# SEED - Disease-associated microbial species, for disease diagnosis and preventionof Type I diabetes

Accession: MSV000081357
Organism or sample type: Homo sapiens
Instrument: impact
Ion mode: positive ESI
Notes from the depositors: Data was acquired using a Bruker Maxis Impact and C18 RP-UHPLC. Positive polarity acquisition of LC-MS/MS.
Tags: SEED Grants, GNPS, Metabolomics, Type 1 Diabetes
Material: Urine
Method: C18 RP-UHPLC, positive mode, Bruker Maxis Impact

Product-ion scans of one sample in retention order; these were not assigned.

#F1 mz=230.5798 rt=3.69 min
77.0415: 75
95.0522: 90
105.0373: 999
106.0403: 102
149.0647: 552
150.0681: 70
160.9966: 162
179.0079: 323
197.0190: 492
215.0300: 634

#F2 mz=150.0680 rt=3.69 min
77.0413: 216
95.0522: 275
105.0380: 999
106.0411: 84

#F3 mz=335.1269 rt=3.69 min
105.0369: 837
149.0649: 183
163.0334: 209
179.0077: 245
197.0190: 406
207.0611: 158
215.0301: 524
230.0782: 999
267.0636: 389
285.0746: 469

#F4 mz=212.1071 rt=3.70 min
77.0413: 71
95.0522: 86
105.0372: 999
106.0407: 107
149.0647: 503
150.0679: 69

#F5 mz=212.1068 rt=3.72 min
77.0413: 72
95.0520: 93
105.0371: 999
106.0403: 111
149.0647: 488
150.0679: 68

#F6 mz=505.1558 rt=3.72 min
179.0076: 184
197.0186: 339
215.0298: 472
248.1366: 197
249.0520: 142
267.0631: 714
285.0745: 999
286.0780: 128
295.0594: 862
313.0701: 721

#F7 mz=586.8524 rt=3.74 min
89.0622: 756
133.0897: 999
177.1177: 377
217.1116: 219
261.1391: 337
305.1673: 378
349.1943: 391
393.2233: 473
437.2500: 476
481.2775: 286

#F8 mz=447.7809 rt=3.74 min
89.0627: 721
133.0897: 999
144.0814: 174
177.1177: 472
221.1451: 135
231.0975: 140
233.0845: 343
234.0892: 277
235.0910: 185
425.2376: 138

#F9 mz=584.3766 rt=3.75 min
89.0624: 731
133.0900: 999
177.1176: 345
217.1115: 239
261.1389: 317
305.1669: 303
349.1941: 424
393.2222: 507
437.2494: 511
481.2786: 323

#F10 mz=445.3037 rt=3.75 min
89.0623: 99
133.0900: 100
177.1173: 61
233.0859: 999
234.0893: 118

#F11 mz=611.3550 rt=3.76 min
89.0622: 66
133.0901: 66
345.1920: 67
393.2228: 62
470.2803: 83
486.2762: 64
608.3373: 608
608.8393: 366
609.3414: 192
611.3476: 999

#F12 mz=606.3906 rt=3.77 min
89.0622: 750
133.0898: 999
177.1173: 335
217.1110: 195
261.1392: 296
305.1668: 301
349.1944: 328
393.2222: 406
437.2491: 382
481.2777: 257

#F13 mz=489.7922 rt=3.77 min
87.0472: 405
89.0621: 990
99.0466: 346
133.0895: 999
180.1080: 486
301.1045: 519
349.1955: 364
393.2207: 388
437.2514: 461
481.2740: 334

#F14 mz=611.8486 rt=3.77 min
89.0623: 97
133.0901: 118
305.1669: 86
349.1944: 99
393.2221: 127
437.2494: 135
608.3368: 561
608.8389: 626
609.3402: 272
611.8480: 999

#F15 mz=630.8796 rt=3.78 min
89.0623: 687
133.0901: 999
177.1172: 388
261.1385: 221
305.1672: 272
349.1951: 299
385.1491: 233
393.2227: 316
437.2490: 388
481.2777: 245

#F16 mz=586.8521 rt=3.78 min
87.0469: 200
89.0621: 779
111.0465: 176
133.0900: 999
155.0757: 179
177.1168: 326
199.1014: 151
393.2207: 177
437.2497: 236
481.2768: 149

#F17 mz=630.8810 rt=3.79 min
89.0626: 709
133.0900: 999
155.0755: 174
177.1182: 362
261.1403: 256
305.1676: 271
349.1951: 297
393.2235: 353
437.2506: 383
481.2784: 254

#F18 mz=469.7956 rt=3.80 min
89.0624: 856
133.0900: 999
144.0821: 233
177.1184: 519
180.1071: 225
233.0843: 187
261.1175: 253
344.1854: 295
345.1916: 300
467.2775: 403

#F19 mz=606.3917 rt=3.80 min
87.0471: 191
89.0628: 770
133.0902: 999
177.1185: 351
261.1400: 237
305.1674: 259
349.1963: 271
393.2230: 451
437.2521: 421
481.2809: 325

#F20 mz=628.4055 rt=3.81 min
89.0627: 642
133.0903: 999
155.0760: 174
177.1180: 348
261.1397: 260
305.1669: 258
349.1958: 276
393.2232: 313
437.2518: 346
481.2784: 289

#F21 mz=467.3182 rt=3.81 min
89.0629: 755
110.0737: 276
133.0902: 940
156.0815: 433
177.1179: 357
180.1078: 999
343.1772: 224
344.1846: 926
345.1919: 598
465.2681: 507

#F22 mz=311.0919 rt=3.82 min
92.0525: 211
108.0477: 365
154.0666: 118
155.0740: 87
156.0167: 424
156.0822: 999
173.0635: 83
218.0305: 83
245.1119: 130
311.0921: 211

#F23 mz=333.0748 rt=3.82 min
105.0370: 287
149.0651: 999
150.0665: 95
209.0749: 99
229.1411: 227
243.1222: 138
257.1380: 788
285.1332: 256
331.2203: 191
333.0754: 499

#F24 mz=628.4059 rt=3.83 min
89.0624: 645
133.0903: 999
177.1188: 326
261.1400: 198
305.1674: 220
349.1967: 276
393.2245: 312
437.2513: 416
481.2794: 341
525.3075: 208

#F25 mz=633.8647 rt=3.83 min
89.0624: 160
133.0904: 213
349.1967: 106
393.2240: 133
437.2510: 158
481.2801: 129
630.3544: 600
630.8563: 648
631.3561: 264
633.8653: 999

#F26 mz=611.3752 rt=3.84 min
89.0628: 869
133.0905: 998
177.1195: 416
180.1080: 467
345.1920: 457
470.2806: 463
486.2792: 814
608.3410: 999
608.8427: 512
609.3431: 538

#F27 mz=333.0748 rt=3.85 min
105.0362: 272
149.0645: 999
150.0686: 160
197.0201: 83
209.0764: 180
215.0297: 124
243.1216: 155
257.1382: 328
285.1322: 240
333.0757: 433

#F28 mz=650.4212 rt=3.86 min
89.0628: 593
133.0905: 999
177.1185: 368
261.1406: 204
305.1685: 246
349.1964: 243
393.2245: 296
437.2514: 352
481.2798: 345
525.3071: 206

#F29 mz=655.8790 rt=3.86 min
89.0626: 93
133.0906: 137
393.2237: 87
437.2520: 105
481.2798: 101
652.3682: 525
652.8698: 568
653.3708: 262
653.8723: 80
655.8790: 999

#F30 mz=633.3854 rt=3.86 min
87.0466: 142
89.0626: 637
133.0900: 999
155.0763: 156
177.1186: 338
180.1077: 139
481.2785: 158
630.3547: 906
630.8557: 541
631.3573: 285
